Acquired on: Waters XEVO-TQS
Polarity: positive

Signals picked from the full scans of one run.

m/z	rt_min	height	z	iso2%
760.427	4.03	3.5e7	-	-
694.500	4.05	3.4e7	-	-
730.152	4.07	4.0e7	-	-
834.098	4.07	3.8e7	-	-
240.010	4.13	3.1e7	-	-
834.034	4.17	4.0e7	-	-
326.433	4.21	2.8e7	-	-
612.377	4.22	2.9e7	-	-
750.890	4.24	3.3e7	-	-
751.082	4.24	3.2e7	-	-
751.018	4.24	3.0e7	-	-
459.775	4.28	3.2e7	-	-
686.563	4.30	3.0e7	-	-
359.594	4.36	6.2e7	-	-
513.737	4.36	3.6e7	-	-
834.290	4.40	2.7e7	-	-
750.954	4.45	3.1e7	-	-
609.369	4.47	3.2e7	-	-
327.330	4.49	3.0e7	-	-
686.819	4.53	2.9e7	-	-
750.762	4.55	2.9e7	-	-
686.563	4.57	3.0e7	-	-
751.082	4.57	2.8e7	-	-
751.018	4.59	2.9e7	-	-
834.290	4.61	2.9e7	-	-
694.500	4.62	2.9e7	-	-
104.156	4.80	1.3e8	-	-
104.092	4.80	1.3e8	-	-
104.284	4.81	1.3e8	-	-
104.220	4.81	1.3e8	-	-
104.348	4.81	1.3e8	-	-
103.772	4.81	1.3e8	-	-
103.900	4.81	1.3e8	-	-
103.964	4.81	1.3e8	-	-
104.028	4.81	1.3e8	-	-
103.580	4.81	8.3e7	-	-
103.708	4.83	1.3e8	-	-
103.836	4.83	1.3e8	-	-
103.644	4.83	1.3e8	-	-
104.412	4.83	1.2e8	-	-
104.476	4.83	6.5e7	-	-
535.885	4.87	2.8e7	-	-
609.369	4.97	3.0e7	-	-
612.377	4.99	2.9e7	-	-
733.544	5.08	4.7e7	-	-
734.056	5.08	3.7e7	-	-
694.500	5.20	3.1e7	-	-
714.726	5.20	2.7e7	-	-
686.883	5.20	2.6e7	-	-
686.563	5.21	3.1e7	-	-
714.982	5.21	2.9e7	-	-
760.491	5.21	2.9e7	-	-
834.226	5.23	3.3e7	-	-
326.433	5.23	2.9e7	-	-
327.330	5.23	2.7e7	-	-
730.152	5.25	4.8e7	-	-
734.120	5.25	3.4e7	-	-
536.013	5.25	2.7e7	-	-
733.480	5.27	5.1e7	-	-
513.737	5.29	4.8e7	-	-
760.619	5.29	2.8e7	-	-
714.918	5.35	3.0e7	-	-
734.184	5.37	3.0e7	-	-
535.821	5.37	2.6e7	-	-
834.354	5.39	2.8e7	-	-
686.691	5.42	2.8e7	-	-
733.608	5.46	4.6e7	-	-
239.882	5.46	2.6e7	-	-
240.458	5.58	3.0e7	-	-
834.290	5.67	2.9e7	-	-
760.427	5.69	3.3e7	-	-
714.726	5.69	2.8e7	-	-
612.377	5.71	2.9e7	-	-
535.885	5.71	2.6e7	-	-
709.221	5.75	3.2e7	-	-
535.949	5.77	2.8e7	-	-
536.013	5.79	2.8e7	-	-
535.757	5.79	2.7e7	-	-
609.369	5.82	3.3e7	-	-
459.775	5.82	3.3e7	-	-
686.627	5.84	2.8e7	-	-
240.394	5.86	3.4e7	-	-
714.854	5.86	2.9e7	-	-
714.790	5.90	2.7e7	-	-
239.882	5.92	2.8e7	-	-
760.491	5.98	3.3e7	-	-
694.500	5.98	2.8e7	-	-
714.918	6.00	2.9e7	-	-
686.691	6.01	3.0e7	-	-
686.563	6.03	3.0e7	-	-
327.330	6.07	3.0e7	-	-
733.992	6.09	3.7e7	-	-
760.555	6.09	2.7e7	-	-
834.290	6.11	3.0e7	-	-
734.184	6.13	3.5e7	-	-
686.755	6.13	2.7e7	-	-
734.056	6.15	3.7e7	-	-
734.120	6.15	3.5e7	-	-
686.819	6.15	2.7e7	-	-
733.800	6.17	4.1e7	-	-
686.883	6.17	2.8e7	-	-
733.672	6.20	4.6e7	-	-
240.458	6.22	2.9e7	-	-
709.221	6.22	2.8e7	-	-
760.555	6.26	3.1e7	-	-
612.313	6.28	3.3e7	-	-
714.854	6.32	2.7e7	-	-
733.736	6.34	4.4e7	-	-
733.864	6.34	4.4e7	-	-
733.928	6.34	4.1e7	-	-
686.563	6.36	2.9e7	-	-
515.850	6.47	3.5e7	-	-
757.355	6.51	3.3e7	-	-
834.290	6.51	2.7e7	-	-
239.882	6.53	3.3e7	-	-
760.747	6.55	3.0e7	-	-
536.013	6.57	2.9e7	-	-
240.458	6.59	3.4e7	-	-
686.691	6.62	2.8e7	-	-
326.433	6.64	3.0e7	-	-
459.775	6.66	3.1e7	-	-
686.499	6.72	3.2e7	-	-
609.369	6.72	3.1e7	-	-
359.594	6.76	4.4e7	-	-
240.138	6.76	3.8e7	-	-
126.116	6.78	1.3e8	-	-
126.052	6.78	1.3e8	-	-
125.988	6.78	1.3e8	-	-
125.860	6.78	1.3e8	-	-
125.732	6.78	1.3e8	-	-
240.074	6.78	3.4e7	-	-
126.180	6.79	1.3e8	-	-
125.924	6.79	1.3e8	-	-
240.202	6.79	3.8e7	-	-
125.796	6.81	1.3e8	-	-
125.668	6.81	1.3e8	-	-
125.604	6.81	1.3e8	-	-
126.244	6.83	1.3e8	-	-
125.412	6.83	7.6e7	-	-
125.540	6.85	1.3e8	-	-
126.372	6.85	6.6e7	-	-
167.154	6.85	4.3e7	-	-
255.566	6.87	6.9e7	-	-
98.009	6.87	4.6e7	-	-
97.689	6.87	4.1e7	-	-
97.753	6.87	4.0e7	-	-
214.978	6.89	9.0e7	-	-
255.886	6.89	8.4e7	-	-
255.758	6.89	7.9e7	-	-
215.170	6.89	6.7e7	-	-
256.206	6.89	6.2e7	-	-
215.234	6.89	5.6e7	-	-
97.625	6.89	3.7e7	-	-
214.850	6.91	9.7e7	-	-
214.786	6.91	9.5e7	-	-
214.722	6.91	9.2e7	-	-
215.042	6.91	8.6e7	-	-
255.950	6.91	8.5e7	-	-
256.014	6.91	8.5e7	-	-
215.106	6.91	8.1e7	-	-
214.594	6.91	8.0e7	-	-
214.530	6.91	7.9e7	-	-
256.078	6.91	7.8e7	-	-
255.630	6.91	7.5e7	-	-
214.402	6.91	6.0e7	-	-
98.138	6.91	4.7e7	-	-
97.881	6.91	4.5e7	-	-
167.090	6.91	4.4e7	-	-
166.834	6.91	4.4e7	-	-
97.817	6.91	4.1e7	-	-
166.642	6.91	3.8e7	-	-
126.308	6.93	1.3e8	-	-
214.914	6.93	9.4e7	-	-
256.142	6.93	7.4e7	-	-
214.466	6.93	6.8e7	-	-
255.502	6.93	6.4e7	-	-
255.438	6.93	5.5e7	-	-
166.962	6.93	4.6e7	-	-
166.898	6.93	4.5e7	-	-
98.074	6.93	4.5e7	-	-
167.026	6.93	4.3e7	-	-
255.374	6.93	4.2e7	-	-
167.218	6.93	3.9e7	-	-
125.476	6.95	1.3e8	-	-
214.658	6.95	9.0e7	-	-
255.822	6.95	8.5e7	-	-
255.694	6.95	8.0e7	-	-
97.945	6.95	4.4e7	-	-
98.202	6.95	3.8e7	-	-
256.270	6.97	4.3e7	-	-
166.770	7.00	4.6e7	-	-
166.706	7.00	3.9e7	-	-
326.433	7.29	3.2e7	-	-
730.152	7.31	3.8e7	-	-
240.458	7.35	2.8e7	-	-
612.377	7.40	2.9e7	-	-
535.949	7.42	2.8e7	-	-
239.946	7.46	3.2e7	-	-
760.491	7.50	2.9e7	-	-
686.627	7.50	2.8e7	-	-
